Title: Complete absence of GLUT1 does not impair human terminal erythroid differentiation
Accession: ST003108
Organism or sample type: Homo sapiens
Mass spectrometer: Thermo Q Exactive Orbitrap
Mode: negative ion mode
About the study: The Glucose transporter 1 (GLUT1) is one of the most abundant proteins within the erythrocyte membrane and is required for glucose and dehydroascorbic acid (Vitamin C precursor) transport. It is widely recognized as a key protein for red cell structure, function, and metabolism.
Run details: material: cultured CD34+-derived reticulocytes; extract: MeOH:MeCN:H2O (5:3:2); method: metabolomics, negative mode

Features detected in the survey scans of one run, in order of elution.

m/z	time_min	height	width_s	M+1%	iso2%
113.0592	3.04	7.3e3	26	-	-
170.0447	3.04	6.1e3	11	-	-
212.9983	3.04	1.4e4	34	-	-
403.3059	3.04	1.2e4	4	-	-
201.9051	3.04	9.8e3	5	-	-
465.3063	3.04	8.0e3	12	-	-
643.5758	3.04	7.7e3	8	-	-
150.9875	3.04	7.5e3	9	-	-
399.2510	3.04	6.1e3	4	-	-
759.6182	3.04	4.7e3	2	-	-
307.2639	3.05	3.5e4	4	-	-
267.2327	3.05	1.6e4	3	-	-
544.4496	3.05	1.2e4	3	-	-
745.1367	3.05	7.7e3	5	-	-
255.1961	3.05	6.8e3	2	-	-
271.1186	3.05	5.7e3	6	-	-
287.1133	3.05	4.9e3	5	-	-
865.4507	3.06	8.0e3	8	-	-
405.2859	3.06	6.9e3	7	-	-
821.5652	3.06	6.5e3	10	-	-
199.8500	3.06	6.3e3	2	-	-
257.1025	3.06	6.0e3	2	-	-
704.9729	3.06	5.9e3	4	-	-
187.1329	3.06	5.7e3	3	-	-
887.5650	3.06	5.5e3	2	-	-
159.1014	3.06	8.2e3	14	-	-
729.5629	3.06	5.8e3	2	-	-
298.1559	3.07	1.1e4	48	-	-
645.1298	3.08	4.8e4	2	67	67
314.0774	3.08	3.2e4	3	-	-
655.1582	3.08	2.0e4	2	-	-
672.1489	3.08	1.2e4	2	-	-
790.5318	3.08	6.4e3	3	-	-
391.2909	3.08	4.7e3	4	-	-
114.9476	3.08	3.3e4	11	-	-
593.3920	3.08	4.9e3	3	-	-
158.9742	3.09	2.8e4	29	-	-
99.0072	3.09	7.9e3	7	-	-
84.0268	3.09	6.4e3	9	-	-
115.0022	3.10	7.7e3	13	-	-
113.9246	3.10	6.9e3	7	-	-
691.4619	3.10	6.7e3	5	-	-
819.5501	3.10	6.2e3	3	-	-
549.3825	3.10	5.0e3	4	-	-
90.0261	3.10	8.3e3	6	-	-
238.9121	3.10	8.3e3	2	-	-
221.0811	3.10	7.3e3	5	-	-
683.9492	3.10	6.7e3	3	-	-
100.9320	3.11	5.2e4	21	-	-
136.8972	3.11	4.3e4	2	-	-
599.5436	3.11	1.9e4	3	-	-
499.3787	3.11	1.9e4	5	-	-
110.9984	3.11	1.9e4	49	-	-
199.0061	3.11	1.7e4	2	-	-
789.5231	3.11	1.7e4	14	-	-
725.9936	3.11	1.6e4	10	-	-
536.4064	3.11	1.1e4	9	-	-
824.5778	3.11	9.9e3	5	-	-
161.0442	3.11	9.3e3	5	-	-
844.4796	3.11	8.6e3	12	-	-
647.3057	3.11	8.4e3	3	-	-
423.0735	3.11	8.4e3	10	-	-
243.0869	3.11	8.1e3	2	-	-
373.2775	3.11	8.1e3	6	-	-
257.1026	3.11	7.7e3	8	-	-
443.2583	3.11	7.5e3	7	-	-
535.3523	3.11	7.2e3	9	-	-
143.0337	3.11	6.7e3	3	-	-
231.0868	3.11	6.4e3	7	-	-
71.0122	3.11	2.2e4	56	-	-
271.2275	3.11	1.1e4	14	-	-
311.1167	3.11	6.8e3	5	-	-
243.1233	3.11	6.6e3	7	-	-
99.0435	3.11	5.9e3	8	-	-
141.9224	3.11	5.5e3	2	-	-
213.0761	3.12	6.8e3	3	-	-
287.1133	3.12	6.4e3	6	-	-
299.1487	3.12	5.3e3	6	-	-
700.4816	3.13	3.4e4	3	-	-
692.4711	3.13	2.2e4	2	77	-
615.3603	3.13	1.5e4	3	-	-
713.4887	3.13	1.4e4	22	-	-
394.2959	3.13	1.3e4	6	-	-
722.4706	3.13	1.3e4	2	76	-
571.1108	3.13	1.1e4	11	-	-
561.3332	3.13	1.1e4	19	-	-
748.5192	3.13	1.1e4	22	-	-
122.0313	3.13	9.4e3	42	-	-
116.8925	3.13	8.9e3	37	-	-
199.8501	3.13	8.6e3	4	-	-
816.5761	3.13	8.1e3	3	-	-
112.0024	3.13	7.4e3	7	-	-
654.4612	3.13	7.2e3	4	-	-
801.5031	3.13	7.0e3	4	-	-
211.1331	3.13	5.8e3	7	-	-
297.1526	3.13	5.2e4	16	-	-
585.3514	3.13	4.7e4	8	-	-
582.3777	3.13	3.2e4	17	-	-
248.9727	3.13	1.9e4	28	-	-
118.0144	3.13	1.9e4	25	-	-
705.9814	3.13	1.7e4	4	-	-
475.3820	3.13	1.6e4	4	-	-
475.3902	3.13	1.3e4	3	-	-
149.9931	3.13	1.2e4	17	-	-
173.1171	3.13	1.2e4	4	-	-
138.8944	3.13	1.1e4	7	-	-
279.1631	3.13	1.1e4	23	-	-
79.9558	3.13	9.4e3	3	-	-
729.5625	3.13	9.3e3	4	-	-
741.4967	3.13	9.1e3	2	-	-
805.5766	3.13	8.8e3	3	-	-
145.0492	3.13	8.2e3	22	-	-
227.0918	3.13	8.2e3	6	-	-
849.5972	3.13	7.8e3	6	-	-
677.4489	3.13	7.7e3	5	-	-
135.0490	3.13	7.2e3	4	-	-
846.4386	3.13	6.4e3	2	-	-
158.0809	3.13	6.1e3	4	-	-
102.9552	3.13	6.0e3	5	-	-
80.9635	3.13	5.9e3	4	-	-
227.1647	3.13	5.6e3	5	-	-
559.3359	3.14	3.2e4	17	-	-
384.2671	3.14	9.9e3	5	-	-
255.1962	3.14	8.0e3	6	-	-
125.0592	3.14	7.9e3	4	-	-
828.5736	3.14	7.8e3	7	-	-
221.0663	3.14	7.3e3	2	-	-
136.9899	3.14	7.2e3	7	-	-
215.0320	3.14	6.4e3	5	-	-
408.3114	3.14	6.4e3	6	-	-
344.1727	3.14	6.3e3	5	-	-
596.3473	3.14	5.7e3	11	-	-
393.2773	3.15	3.0e4	3	-	-
395.2742	3.15	1.1e4	3	-	-
115.0022	3.15	7.1e3	4	-	-
403.3060	3.15	2.6e4	3	-	-
417.3224	3.15	1.7e4	3	-	-
132.9220	3.17	7.3e3	4	-	-
145.0856	3.17	7.5e3	14	-	-
596.1205	3.17	7.2e3	5	-	-
599.5441	3.19	2.1e4	2	56	-
655.4211	3.19	1.3e4	2	-	-
515.2810	3.19	1.0e4	20	-	-
741.4978	3.19	8.6e3	3	-	-
125.0230	3.19	5.5e3	3	-	-
571.4361	3.20	7.5e3	2	-	-
130.0495	3.20	6.5e3	2	-	-
297.2794	3.21	7.0e3	6	-	-
862.4323	3.21	1.5e4	20	-	-
160.9418	3.21	1.4e4	35	-	-
199.0966	3.21	9.2e3	10	-	-
139.0134	3.21	8.7e3	14	-	-
369.2578	3.21	8.7e3	7	-	-
101.9321	3.21	6.5e3	6	-	-
368.2646	3.22	5.3e4	43	-	-
135.9695	3.22	5.3e4	43	-	-
100.9660	3.22	3.3e4	44	-	-
68.9941	3.22	1.9e4	29	-	-
594.3743	3.22	1.7e4	26	-	-
130.9427	3.22	1.5e4	4	-	-
133.9903	3.22	1.4e4	10	-	-
654.4606	3.22	1.3e4	5	-	-
271.2276	3.22	1.1e4	4	-	-
126.9344	3.22	1.0e4	40	-	-
171.0651	3.22	9.0e3	14	-	-
159.0287	3.22	8.4e3	16	-	-
805.5781	3.22	7.9e3	3	-	-
462.2986	3.22	7.8e3	4	-	-
236.0956	3.22	7.4e3	28	-	-
203.0736	3.22	7.1e3	5	-	-
127.8959	3.22	6.5e3	4	-	-
611.3288	3.23	1.1e4	4	-	-
125.8987	3.23	9.6e3	11	-	-
583.3806	3.23	9.0e3	20	-	-
613.5589	3.23	8.8e3	4	-	-
73.0278	3.23	8.7e3	22	-	-
118.0283	3.23	7.8e3	8	-	-
125.0593	3.23	7.2e3	4	-	-
173.0628	3.23	7.1e3	9	-	-
179.9878	3.23	7.0e3	24	-	-
90.0261	3.23	6.7e3	4	-	-
115.9478	3.23	6.6e3	12	-	-
580.3590	3.23	3.5e4	65	-	-
642.5749	3.23	3.2e4	20	-	-
180.0324	3.23	2.8e4	29	-	-
640.2919	3.23	2.7e4	5	38	-
392.3082	3.23	2.4e4	7	-	-
168.9881	3.23	1.9e4	37	-	-
110.9741	3.23	1.8e4	28	-	-
353.1993	3.23	1.8e4	5	-	-
578.3460	3.23	1.7e4	8	-	-
197.0133	3.23	1.1e4	11	-	-
846.4375	3.23	9.9e3	6	-	-
564.3303	3.23	9.8e3	12	-	-
116.9610	3.23	9.5e3	12	-	-
103.0385	3.23	9.0e3	8	-	-
135.9436	3.23	8.1e3	26	-	-
795.5489	3.23	7.9e3	6	-	-
141.9224	3.23	7.5e3	9	-	-
814.5552	3.23	7.5e3	4	-	-
